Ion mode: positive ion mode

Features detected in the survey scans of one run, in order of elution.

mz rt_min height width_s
154.951 8.74 6.7e0 6
114.977 8.75 1.3e1 4
111.521 8.76 2.3e1 4
112.967 8.76 1.6e1 5
171.998 8.77 3.1e1 3
141.963 8.79 6.8e1 3
303.876 8.79 2.0e1 5
125.979 8.79 8.1e0 6
199.984 8.79 1.3e1 5
172.975 8.81 2.0e1 8
109.521 8.81 7.1e0 5
139.018 8.82 1.2e1 5
142.972 8.82 1.1e1 4
241.889 8.83 3.4e1 4
110.020 8.84 5.7e1 9
139.994 8.84 1.8e1 4
126.970 8.84 5.6e0 5
187.965 8.85 1.4e1 8
113.013 8.85 1.6e1 3
111.978 8.86 1.5e1 6
101.040 8.86 6.9e0 5
184.996 8.88 5.5e1 4
145.923 8.89 9.2e0 5
115.966 8.89 8.4e0 4
130.009 8.90 1.6e1 6
101.079 8.90 1.0e1 4
141.965 8.91 7.5e1 10
128.955 8.91 4.5e1 6
154.995 8.91 2.8e1 5
153.968 8.91 9.8e0 5
239.877 8.91 6.5e0 5
113.021 8.92 1.4e1 4
171.985 8.96 2.5e1 5
100.507 8.97 1.9e1 5
112.966 8.97 9.5e0 8
172.981 8.98 3.0e1 5
119.052 8.98 5.1e0 4
158.005 8.99 2.6e1 4
282.896 8.99 9.1e0 4
113.018 9.01 1.4e1 4
